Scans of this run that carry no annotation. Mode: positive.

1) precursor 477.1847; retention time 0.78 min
460.178 9
388.131 18
302.169 12
279.212 21
276.732 6
276.076 56
276.034 24
268.033 7
261.104 24
259.073 20
258.926 5
258.068 100
220.116 13
210.047 11
200.056 10
193.033 20
112.078 19

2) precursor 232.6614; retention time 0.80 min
207.120 27
205.116 25
173.081 16
163.113 26
160.096 16
144.128 28
143.119 100
141.106 35
126.090 42
125.110 24
124.070 7
114.094 25
113.060 15
112.075 54
101.066 17
100.068 30

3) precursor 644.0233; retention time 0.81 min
644.014 100
617.077 7
589.068 6
552.112 6
515.108 6
497.120 9
388.062 15
387.130 17
374.980 9
322.201 8
310.202 7
264.075 9
242.103 10

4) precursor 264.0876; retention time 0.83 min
264.090 72
247.071 57
246.069 76
246.050 44
221.118 53
220.084 60
211.944 42
186.048 60
144.048 100
123.073 40
122.078 64

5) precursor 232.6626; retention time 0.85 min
191.105 45
185.027 32
160.092 96
143.122 100
133.861 6
132.102 27

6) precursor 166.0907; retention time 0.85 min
148.979 12
147.046 11
131.053 10
122.055 3
121.086 28
120.082 100
93.073 10

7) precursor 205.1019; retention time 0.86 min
189.074 13
188.072 100
159.094 3
146.060 12
144.081 2

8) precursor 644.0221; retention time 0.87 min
644.015 100
635.966 4
556.128 11
537.933 4
479.911 6
462.291 5
447.176 5
442.085 7
410.976 7
397.085 5
333.198 2
298.094 2
298.066 3
249.067 6
221.092 5
164.917 6
154.064 2

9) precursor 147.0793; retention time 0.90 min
147.077 100
130.053 48
129.031 19
128.024 30
118.069 13

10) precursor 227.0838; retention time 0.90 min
227.083 100
210.058 27
208.945 16
205.111 23
182.057 17
172.849 15
167.069 24
129.099 25
112.079 29

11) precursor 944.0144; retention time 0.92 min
941.006 67
904.859 30
874.098 22
866.951 39
856.458 34
757.816 15
748.802 34
701.113 36
699.954 25
647.673 12
624.016 30
573.534 11
535.035 31
527.076 42
500.312 22
448.258 30
337.932 28
321.178 46
249.062 100
227.076 66
151.046 19

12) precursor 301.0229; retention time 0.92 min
299.247 12
299.171 9
290.910 14
283.148 9
261.058 10
223.802 3
223.046 10
222.085 3
221.058 100
220.887 16
219.044 8
204.038 19
186.095 17
185.074 5
182.072 13
177.006 11
107.057 4

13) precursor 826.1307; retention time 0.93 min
754.151 4
644.020 8
623.032 13
622.965 5
622.027 100
603.969 4
540.022 5
539.999 5
529.765 5
329.965 4
311.953 6
306.875 5
299.008 6
290.934 4
288.996 4
269.937 7
249.063 7
247.935 4
233.982 4
206.078 6
205.097 17
188.071 10

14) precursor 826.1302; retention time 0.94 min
824.026 4
726.600 5
644.018 6
624.031 6
623.028 16
622.820 5
622.022 100
611.033 5
558.017 8
536.039 5
490.137 6
477.974 4
417.873 5
355.721 4
354.945 6
270.928 6
207.956 7
206.115 6
205.097 47
203.053 4
188.071 32
133.086 6

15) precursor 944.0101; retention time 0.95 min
855.267 56
824.243 28
816.109 68
812.993 50
743.620 61
682.935 39
610.966 57
575.010 48
570.257 87
557.885 18
534.812 22
500.526 100
486.297 54
472.274 20
464.303 54
456.417 18
449.064 70
429.097 35
321.180 76
224.820 18
162.850 18

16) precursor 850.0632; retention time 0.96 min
842.093 8
809.997 7
809.016 25
808.006 100
676.969 10
675.976 31
655.978 9
563.977 19
543.957 9
445.026 14
411.952 13
391.936 8
363.288 9
348.974 10
321.930 8
319.942 15
299.913 9
245.934 9
227.087 18
225.113 9
188.065 10
175.119 11

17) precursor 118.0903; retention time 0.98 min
118.122 1
118.087 100
118.066 13
117.952 15
117.110 8

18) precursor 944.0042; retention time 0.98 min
943.998 100
840.303 8
778.178 7
755.831 11
721.243 7
662.588 8
654.930 9
644.005 12
622.038 8
569.556 15
546.989 11
529.946 7
492.050 9
454.991 10
439.045 10
391.001 7
377.467 14
320.147 8
249.060 7
205.094 15
176.039 15
169.060 9

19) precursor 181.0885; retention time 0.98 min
181.088 100
165.060 19
163.114 16
153.148 24
153.132 17
141.964 26
124.053 24
123.047 26

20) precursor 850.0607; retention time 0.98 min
850.048 42
810.057 13
809.006 17
807.999 100
770.504 7
675.952 7
635.955 9
590.798 8
584.976 10
563.951 9
503.941 10
460.991 9
394.066 9
309.210 11
285.980 10
266.879 10
251.063 11
249.066 7
232.930 11
228.959 9
227.087 9
208.068 9

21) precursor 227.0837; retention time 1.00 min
227.080 100
211.117 31
167.112 18
160.101 34
112.077 37
107.087 23

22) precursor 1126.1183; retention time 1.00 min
1008.824 5
944.149 6
933.820 9
923.013 15
922.012 60
851.905 7
794.890 8
746.101 6
610.046 7
486.278 7
342.911 5
249.071 9
241.089 7
207.099 10
205.097 100
203.042 7
190.083 5
189.074 11
188.071 87
159.097 12
146.060 8
144.085 7

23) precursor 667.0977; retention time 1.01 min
623.022 27
622.025 100
595.136 8
548.262 8
539.988 13
535.991 8
479.325 11
477.945 8
464.310 9
450.300 8
448.955 9
393.977 9
378.025 10
353.025 7
351.956 8
343.125 9
332.943 10
329.945 9
292.926 11
267.944 9
250.900 12
249.063 12

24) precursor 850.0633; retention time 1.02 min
850.056 30
810.014 11
809.008 31
808.010 100
803.717 8
753.936 11
746.590 8
738.065 8
655.984 9
583.967 7
544.991 9
419.014 9
410.993 8
359.950 13
347.999 10
335.954 7
320.923 7
291.924 8
287.987 8
276.933 8
250.902 6
227.076 9

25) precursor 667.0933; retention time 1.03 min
625.030 4
623.051 15
622.033 100
620.158 5
601.053 6
558.015 11
548.880 4
537.048 9
523.044 6
488.784 2
478.975 3
475.995 7
399.205 8
396.979 8
331.196 4
311.961 8
274.933 7
246.920 7
227.075 13
190.969 5
143.121 5
129.053 5

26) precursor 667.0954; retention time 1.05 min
623.030 28
622.123 7
622.029 100
621.947 8
621.808 7
579.454 7
567.095 7
508.922 7
484.058 7
481.997 10
478.003 8
471.278 7
465.115 6
460.086 6
458.417 7
455.982 7
317.978 9
310.006 9
270.926 8
267.939 11
254.929 8
205.095 13

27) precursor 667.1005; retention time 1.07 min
623.037 22
622.030 100
616.480 3
565.234 3
540.005 8
471.108 10
351.967 7
349.156 3
332.003 13
308.162 6
282.904 6
270.984 9
269.929 7
252.925 3

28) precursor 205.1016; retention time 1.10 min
205.099 18
189.075 15
188.071 100
170.062 6
159.092 4
146.061 12
144.082 5

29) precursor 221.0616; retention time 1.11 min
202.137 100
202.109 58
194.121 56
187.088 97
186.093 80

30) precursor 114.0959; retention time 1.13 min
114.093 100
114.056 10
114.038 11
113.069 13

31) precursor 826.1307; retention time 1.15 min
624.031 3
623.033 9
622.031 100
540.012 4
477.970 3
476.003 5
415.975 4
349.966 3
290.002 2
275.941 3
206.102 4
205.097 36
190.081 2
188.072 20

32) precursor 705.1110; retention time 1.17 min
701.226 10
644.005 53
602.026 9
594.073 28
588.604 10
580.990 13
540.052 15
506.023 14
499.901 10
487.181 16
454.011 11
371.103 14
322.194 20
291.936 17
290.927 21
227.080 33
84.082 100

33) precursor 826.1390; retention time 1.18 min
644.015 2
623.031 14
622.027 100
589.632 2
540.005 5
477.986 3
413.986 3
227.075 3
208.974 2
206.101 5
205.099 31
188.072 19

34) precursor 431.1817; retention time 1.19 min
369.114 16
227.076 100
225.112 16
210.065 16
205.099 16
188.070 25
118.080 15

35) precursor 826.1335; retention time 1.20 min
645.013 2
644.006 6
623.038 11
622.029 100
621.945 3
540.006 4
479.002 3
455.979 2
309.954 2
290.925 3
206.101 5
205.099 27
203.061 4
189.072 5
188.073 17
175.118 2

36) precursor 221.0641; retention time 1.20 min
204.144 6
203.031 16
188.073 11
186.093 100
185.082 51
185.032 20
176.086 12
150.076 12
135.125 22
129.915 4

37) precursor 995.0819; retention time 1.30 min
924.021 15
923.038 19
922.013 100
805.070 17
796.666 6
728.945 7
677.976 10
622.015 12
585.608 5
547.968 10
531.965 9
466.828 11
445.923 12
409.010 13
404.815 17
348.890 14
342.925 8
341.951 11
328.966 17
319.930 10
297.934 9
284.852 14

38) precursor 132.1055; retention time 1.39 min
132.104 100
113.021 10
86.099 47
79.018 7

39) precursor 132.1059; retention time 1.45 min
86.099 100

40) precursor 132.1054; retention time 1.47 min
132.105 100
118.190 20
108.521 41
86.099 98

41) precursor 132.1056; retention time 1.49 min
132.105 79
113.965 14
86.098 100

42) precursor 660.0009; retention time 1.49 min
654.976 45
638.959 16
581.897 21
517.166 60
471.124 100
452.883 51
441.947 46
371.875 60
337.156 58
320.938 60
260.004 55

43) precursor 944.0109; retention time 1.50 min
941.099 40
940.882 26
888.935 80
596.557 80
580.003 47
521.758 64
475.793 100

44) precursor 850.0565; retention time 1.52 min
850.054 37
811.045 7
809.998 7
809.014 15
808.002 100
696.925 7
675.984 17
658.192 7
602.738 7
563.984 9
563.949 6
543.978 7
543.937 6
451.946 10
365.004 6
322.190 6
319.934 7
299.931 8
236.925 8
227.934 7
227.094 8
225.083 8

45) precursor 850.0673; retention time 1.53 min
810.025 4
809.002 7
808.002 100
807.804 4
754.839 7
676.021 7
675.990 5
674.823 5
644.032 4
540.043 6
537.000 4
478.930 6
462.023 5
451.954 5
447.879 4
411.956 5
368.974 4
299.941 6
295.947 6
276.987 7
254.964 4
181.091 5

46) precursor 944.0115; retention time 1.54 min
918.809 36
908.836 43
868.151 48
864.858 74
821.701 26
765.091 45
721.875 87
622.036 81
618.760 69
599.922 92
595.956 63
542.128 100
507.000 48
336.981 21
330.970 85
320.195 39
305.891 85

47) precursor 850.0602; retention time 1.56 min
850.052 79
808.996 27
808.002 100
695.969 11
675.974 18
661.824 9
643.979 8
552.010 8
545.968 9
472.661 9
412.947 9
355.964 10
348.969 10
334.940 9
308.005 9
298.917 9
277.954 8
236.952 9
233.071 11
229.971 11
228.904 9
225.928 10

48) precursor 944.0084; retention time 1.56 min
922.063 73
880.280 19
872.013 22
789.897 100
644.926 61
574.034 45
558.796 72
514.350 96
421.429 19
323.215 79
305.133 49
282.711 18

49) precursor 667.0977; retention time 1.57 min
624.068 4
623.053 8
623.005 16
622.355 3
622.036 100
581.106 11
580.080 10
547.196 8
541.994 5
540.032 12
538.009 13
497.859 4
477.968 4
360.017 5
340.842 11
327.976 13
268.877 15

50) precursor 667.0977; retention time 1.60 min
623.036 23
622.026 100
587.661 11
582.019 8
558.015 10
540.038 12
540.014 11
496.008 11
476.011 14
475.981 8
437.043 10
413.955 8
393.970 12
353.952 14
337.095 12
331.960 11
316.973 7
309.946 7
269.942 9
225.940 10
205.038 7
140.064 11

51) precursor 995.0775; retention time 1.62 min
923.997 12
923.945 10
923.004 32
922.006 100
864.527 11
840.034 12
829.529 9
802.798 11
721.806 18
692.038 9
678.010 9
676.734 10
654.895 10
560.019 8
543.962 9
526.041 9
445.927 10
355.887 16
306.872 15
274.177 16
229.914 11
203.051 13

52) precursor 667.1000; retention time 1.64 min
623.042 16
622.023 100
621.931 4
598.279 6
572.081 8
559.001 8
557.998 7
540.019 5
476.679 2
429.117 6
352.947 3
351.958 12
333.948 5
331.963 8
310.953 3
300.928 8
271.961 10
260.936 9
259.917 9

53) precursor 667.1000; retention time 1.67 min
623.018 16
622.031 100
621.285 2
540.006 7
524.773 5
477.992 5
456.014 5
393.978 5
355.263 6
327.021 2
314.887 7
289.947 8
277.947 9
245.003 2
228.966 13
227.932 16
198.036 6
164.918 9

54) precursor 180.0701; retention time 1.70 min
180.072 19
123.066 19
105.035 100

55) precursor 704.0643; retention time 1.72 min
658.288 5
645.032 21
644.090 21
644.012 100
602.021 15
597.234 13
545.940 12
522.858 11
460.084 18
448.976 17
364.785 23
363.165 7
342.886 21
300.841 17
244.775 11
242.081 5
205.085 18
189.086 18
157.132 24
142.926 7
140.072 18
82.948 21

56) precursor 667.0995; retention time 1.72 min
624.025 7
623.051 14
622.468 7
622.031 100
621.849 12
539.997 17
531.873 21
477.987 15
469.174 14
455.989 13
425.265 6
414.006 3
411.073 12
331.071 5
325.887 12
325.204 8

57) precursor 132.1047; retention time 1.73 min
132.104 81
114.945 21
113.966 4
86.098 100

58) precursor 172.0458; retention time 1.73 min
148.982 100
131.994 57
128.050 90

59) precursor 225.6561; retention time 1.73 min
205.115 24
195.082 19
171.210 14
163.112 44
160.099 100
142.101 18
131.982 14
129.098 35
127.093 18
113.128 26
111.095 18
111.063 31
100.072 29

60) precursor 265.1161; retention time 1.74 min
207.130 29
187.116 19
123.119 21
122.074 100
122.057 23
120.078 20
95.889 5

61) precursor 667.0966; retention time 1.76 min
623.034 29
622.594 16
622.034 100
621.955 13
612.631 6
559.000 12
549.965 10
540.011 8
539.980 9
530.573 16
508.981 19
496.010 10
482.026 13
456.001 8
391.971 12
349.970 8
331.947 10
311.956 14
267.098 18
252.014 11
227.934 18
206.956 17

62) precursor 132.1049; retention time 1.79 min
132.104 100
123.083 10
113.968 17
86.102 67
85.986 9

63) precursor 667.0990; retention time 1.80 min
623.040 29
622.036 100
570.258 19
543.160 17
541.612 12
540.001 19
533.039 17
476.000 18
474.178 15
466.033 16
456.993 14
431.100 12
415.972 17
374.955 12
351.953 14
342.909 14
330.024 18
320.897 12
310.987 17
295.125 20
287.943 23
143.121 20

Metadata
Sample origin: Homo sapiens
Instrument: maXis
Study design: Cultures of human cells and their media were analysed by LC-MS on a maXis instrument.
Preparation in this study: Extraction followed a lab SOP for saliva extraction; LC-MS/MS on a maXis instrument.
Method: maXis
Material: cell culture
Title: Human cell cultures
